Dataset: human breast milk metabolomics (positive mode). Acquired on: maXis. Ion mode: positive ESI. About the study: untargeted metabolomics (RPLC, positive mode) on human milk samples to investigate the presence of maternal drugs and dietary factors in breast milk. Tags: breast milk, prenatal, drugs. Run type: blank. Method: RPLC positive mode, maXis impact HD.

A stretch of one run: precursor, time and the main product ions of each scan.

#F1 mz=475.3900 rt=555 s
strong (>30%): 137.011 153.007 155.023 171.017 473.366 473.395 475.386
medium (5-30%): 121.017 429.381 431.352

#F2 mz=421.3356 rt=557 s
strong (>30%): 421.337
medium (5-30%): 87.002 125.101 149.028 198.094 259.247 310.223 403.366 419.311 419.352

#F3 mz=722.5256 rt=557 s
strong (>30%): 87.047 117.093 145.089 175.137 203.132 233.180
medium (5-30%): 101.097 200.124 204.135 319.219

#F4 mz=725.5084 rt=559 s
strong (>30%): 87.046 117.095 203.132
medium (5-30%): 99.082 145.089 175.136 233.181 261.175 319.217 341.199

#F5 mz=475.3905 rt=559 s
strong (>30%): 137.011 153.006 171.017 429.374 430.389 473.363 473.406 475.389
medium (5-30%): 121.015 431.373

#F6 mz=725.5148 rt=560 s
strong (>30%): 87.047 117.094 203.133
medium (5-30%): 145.090 175.138 233.183 261.178 341.204 475.303 649.429

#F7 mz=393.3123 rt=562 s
strong (>30%): 149.028 393.313
medium (5-30%): 79.060 95.088 109.105 167.038 174.994 281.182 282.189 391.334

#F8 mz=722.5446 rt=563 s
strong (>30%): 87.048 117.096 203.137
medium (5-30%): 145.091 157.129 175.141 233.185 261.180 341.208 475.304

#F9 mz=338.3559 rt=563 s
strong (>30%): 97.105 107.089 109.105 121.106 296.341 338.355
medium (5-30%): 97.071 114.098 135.122 284.306

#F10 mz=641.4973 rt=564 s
strong (>30%): 157.128
medium (5-30%): 87.047 99.086 115.082 117.095 172.103 175.141 203.143 233.181 291.231

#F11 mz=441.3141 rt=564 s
strong (>30%): 439.524 441.318
medium (5-30%): 105.072 111.121 123.119 309.293 315.168 405.388 438.520 439.358

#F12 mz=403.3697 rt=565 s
strong (>30%): 403.369
medium (5-30%): 87.093 95.092 109.105 152.030 167.061 175.158 269.254 377.082 401.353

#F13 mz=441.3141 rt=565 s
strong (>30%): 439.522 441.314
medium (5-30%): 109.105 121.104 135.121 177.170 315.173 394.418 438.519 439.352

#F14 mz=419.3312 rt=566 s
strong (>30%): 149.029 417.445
medium (5-30%): 101.062 123.120 150.033 321.161 412.316 416.440 417.345 417.388

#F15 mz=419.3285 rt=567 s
strong (>30%): 149.029 416.440 417.442
medium (5-30%): 93.075 107.088 109.105 121.031 150.033 394.312 417.386

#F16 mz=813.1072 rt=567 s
strong (>30%): 117.095 175.139 186.130 233.182 291.224 331.222 447.302 505.347 563.396 564.399

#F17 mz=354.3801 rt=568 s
strong (>30%): 284.300 354.381
medium (5-30%): 285.305
weak (<5%): 88.077 111.086 121.103 144.141 214.219 286.308 312.337

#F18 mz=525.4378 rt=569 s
strong (>30%): 507.426 508.427 525.437
medium (5-30%): 121.016 171.016 271.135 439.328 509.416 510.414
weak (<5%): 273.137

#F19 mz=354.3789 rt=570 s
strong (>30%): 284.300 354.379
medium (5-30%): 285.302
weak (<5%): 88.079 97.103 102.092 116.111 167.162 172.173 286.310

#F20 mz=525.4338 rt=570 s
strong (>30%): 507.424 508.427 525.433
medium (5-30%): 171.017 271.132 439.324 509.413 510.408
weak (<5%): 272.135 440.323

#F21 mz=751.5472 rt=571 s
strong (>30%): 87.046 117.093 203.131
medium (5-30%): 88.050 115.077 175.136 204.133 233.178 261.173 341.198

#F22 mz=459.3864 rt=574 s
strong (>30%): 459.388
medium (5-30%): 125.065 128.046 171.146 233.006 375.386 415.363 445.843 456.458 457.368

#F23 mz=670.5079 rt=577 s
strong (>30%): 115.079 157.127 215.168 233.182 291.226
medium (5-30%): 117.094 158.127 175.139 353.248 371.249

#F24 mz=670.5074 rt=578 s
strong (>30%): 157.127
medium (5-30%): 99.083 115.080 117.095 158.126 175.136 215.171 233.181 371.251 465.350

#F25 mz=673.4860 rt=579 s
strong (>30%): 115.079 117.093 157.127 487.326 671.517
medium (5-30%): 87.050 283.269 295.197 670.514 671.477

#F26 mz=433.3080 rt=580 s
strong (>30%): 179.006 195.001 197.017 198.995 210.995 213.011 214.990 229.006 247.019 433.304

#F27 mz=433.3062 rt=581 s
strong (>30%): 164.990 179.006 195.001 197.016 198.995 213.011 214.991 229.006 232.999 247.016

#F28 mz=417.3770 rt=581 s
strong (>30%): 149.027 417.377
medium (5-30%): 101.058 108.049 152.175 171.142 283.269 373.342 415.276 415.363

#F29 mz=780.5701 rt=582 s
strong (>30%): 87.046 117.093 203.132 233.181
medium (5-30%): 145.088 175.138 200.128 229.149 261.175 341.194

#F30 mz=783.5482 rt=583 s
strong (>30%): 87.046 117.093 203.133 233.178 261.175
medium (5-30%): 175.137 200.125 262.177 319.217 417.248

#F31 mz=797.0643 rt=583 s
strong (>30%): 87.046 115.078 117.094 175.134 185.119 503.324
medium (5-30%): 157.127 445.283 475.294 619.412

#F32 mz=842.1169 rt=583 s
strong (>30%): 87.047 115.078 117.093 157.126 175.137 233.178 389.261 447.299 621.424 737.511

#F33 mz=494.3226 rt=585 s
strong (>30%): 137.012 253.045 309.108 365.170 366.180 421.231
medium (5-30%): 147.120 271.057 455.315 491.371

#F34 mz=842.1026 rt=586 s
strong (>30%): 115.075 117.092 175.134 186.127 233.177 447.293 505.334 563.373 621.419 795.548

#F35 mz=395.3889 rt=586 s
strong (>30%): 95.100 123.118 134.097 149.135 199.090 247.248 322.252 378.305 381.375 393.193

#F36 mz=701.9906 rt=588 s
strong (>30%): 157.124 175.135 215.165
medium (5-30%): 99.081 117.090 273.206 291.215 371.240 487.325 699.005

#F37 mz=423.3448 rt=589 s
strong (>30%): 423.345
medium (5-30%): 109.105 135.114 137.130 149.022 151.027 349.168 409.409
weak (<5%): 149.045 406.337

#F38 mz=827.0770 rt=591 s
strong (>30%): 87.045 115.076 117.091 175.133 203.128 233.176
medium (5-30%): 145.086 200.123 214.142 231.163

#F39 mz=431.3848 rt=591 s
strong (>30%): 149.024 429.370 431.385
medium (5-30%): 89.064 135.116 149.132 179.002 194.995 213.005 429.310

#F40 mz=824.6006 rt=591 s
strong (>30%): 87.044 97.067 115.075 117.091 175.134 203.129 233.174 234.179
medium (5-30%): 185.117 417.239

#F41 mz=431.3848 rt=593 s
strong (>30%): 149.023 431.383
medium (5-30%): 158.964 179.003 197.016 213.009 228.999 230.007 233.000 429.370

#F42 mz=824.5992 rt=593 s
strong (>30%): 87.045 115.075 117.091 175.133 203.127 233.174 445.275
medium (5-30%): 291.218 319.213 417.241

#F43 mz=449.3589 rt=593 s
strong (>30%): 449.359
medium (5-30%): 97.103 149.024 150.029 177.161 184.887 243.073 447.286 447.343 447.381

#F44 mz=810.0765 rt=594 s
strong (>30%): 87.045 117.091 145.086 175.134 203.129 233.174
medium (5-30%): 157.123 200.121 261.170 319.215

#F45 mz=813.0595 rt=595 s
strong (>30%): 87.044 117.092 175.134 203.129 261.170
medium (5-30%): 145.087 200.122 233.176 475.283 533.329

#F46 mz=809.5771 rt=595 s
strong (>30%): 87.045 117.091 175.134 203.128 233.175 261.170
medium (5-30%): 145.085 291.219 319.210 417.244

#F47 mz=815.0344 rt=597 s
strong (>30%): 815.034
medium (5-30%): 87.044 200.122 203.129 229.141 233.174 261.170 319.213 417.247 475.291

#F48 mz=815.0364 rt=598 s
strong (>30%): 87.044 815.036
medium (5-30%): 200.122 203.129 261.166 341.194 417.246 475.286 791.526 812.548

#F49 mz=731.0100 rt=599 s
strong (>30%): 157.123
medium (5-30%): 99.080 100.086 117.092 175.135 206.141 215.164 233.178 273.209 527.362

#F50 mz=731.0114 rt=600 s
strong (>30%): 157.123 215.166
medium (5-30%): 99.081 115.076 117.091 177.120 206.137 233.174 371.239 603.405

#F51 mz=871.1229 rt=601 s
strong (>30%): 115.075 117.092 175.133 233.175 255.163 291.219 505.336 563.377 621.419 737.496

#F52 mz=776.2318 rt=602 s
strong (>30%): 223.064 299.063 355.070 359.028 371.100
medium (5-30%): 281.051 285.010 356.071 357.068 429.087

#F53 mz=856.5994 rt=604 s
strong (>30%): 87.044 115.075 117.091 175.134 185.117 203.129 233.176 261.167 291.216 417.245

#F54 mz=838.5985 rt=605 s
strong (>30%): 87.045 117.091 145.086 175.135 200.122 203.129 233.176 261.168
medium (5-30%): 255.154 319.211

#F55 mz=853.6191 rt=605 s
strong (>30%): 87.044 115.076 117.092 173.119 175.134 203.130 233.177 261.172
medium (5-30%): 231.160 291.216

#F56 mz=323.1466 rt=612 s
strong (>30%): 86.065 97.054 149.142 170.098 172.103 185.134 251.120 321.286 321.323 323.147

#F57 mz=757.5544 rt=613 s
strong (>30%): 99.081 115.077 117.091 157.123 175.133 215.164
medium (5-30%): 158.125 233.178 371.239 755.456

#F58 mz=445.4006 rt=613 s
strong (>30%): 445.403
medium (5-30%): 107.087 123.118 142.020 149.024 181.166 220.206 309.095 443.329 443.381

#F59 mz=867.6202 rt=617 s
strong (>30%): 87.045 117.091 175.133 203.128 233.174 261.169 319.211
medium (5-30%): 115.075 145.087 291.217

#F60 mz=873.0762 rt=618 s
strong (>30%): 203.127 873.076
medium (5-30%): 87.044 145.087 200.122 258.164 261.169 417.246 533.330 870.598
